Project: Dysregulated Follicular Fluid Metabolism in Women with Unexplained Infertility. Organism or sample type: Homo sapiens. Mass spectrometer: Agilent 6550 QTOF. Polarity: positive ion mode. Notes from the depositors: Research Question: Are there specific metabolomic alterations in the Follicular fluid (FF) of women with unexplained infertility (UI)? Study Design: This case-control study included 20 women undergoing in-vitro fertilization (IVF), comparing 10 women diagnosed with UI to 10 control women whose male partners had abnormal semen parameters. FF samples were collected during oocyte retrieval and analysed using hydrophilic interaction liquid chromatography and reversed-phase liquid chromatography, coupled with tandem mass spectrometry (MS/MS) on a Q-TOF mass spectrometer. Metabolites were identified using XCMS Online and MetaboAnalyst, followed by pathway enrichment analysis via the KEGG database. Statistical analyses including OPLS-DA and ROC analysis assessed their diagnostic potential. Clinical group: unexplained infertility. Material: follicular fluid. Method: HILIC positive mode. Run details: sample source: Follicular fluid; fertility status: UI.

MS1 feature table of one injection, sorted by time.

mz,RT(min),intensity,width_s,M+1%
644.758,6.73,5.0e3,44,-
764.716,6.73,4.8e3,32,-
611.378,6.73,4.5e3,13,-
535.321,6.73,4.5e3,17,-
622.358,6.73,4.4e3,17,-
307.166,6.73,3.5e3,32,-
677.361,6.73,3.5e3,13,-
158.126,6.78,8.4e3,14,-
172.106,6.78,6.7e3,14,-
366.167,6.78,6.2e3,17,-
311.161,6.78,5.4e3,26,-
114.101,6.78,5.3e3,37,-
437.202,6.78,4.1e3,14,-
862.693,6.78,3.8e3,44,-
311.194,6.78,3.5e3,47,-
622.777,6.84,9.8e3,48,-
502.820,6.84,9.7e3,56,-
742.735,6.84,7.7e3,48,-
130.157,6.84,6.9e3,29,-
258.130,6.84,6.0e3,27,-
332.160,6.84,4.0e3,69,-
244.894,6.84,4.0e3,52,-
242.281,6.91,8.5e3,203,-
316.133,6.91,7.7e3,19,-
398.836,6.97,2.1e3,37,-
217.167,7.02,5.8e3,30,-
154.057,7.09,9.3e3,15,-
310.127,7.09,4.7e3,22,-
100.075,7.09,4.6e3,52,-
161.162,7.09,2.3e3,15,-
357.246,7.15,1.0e4,23,-
468.279,7.15,3.2e3,36,-
219.080,7.15,2.9e3,15,-
328.136,7.15,2.6e3,15,-
439.269,7.15,2.4e3,26,-
368.226,7.15,2.3e3,22,-
565.561,7.15,2.3e3,26,-
476.294,7.15,2.1e3,22,-
432.267,7.15,2.1e3,19,-
330.146,7.15,2.1e3,26,-
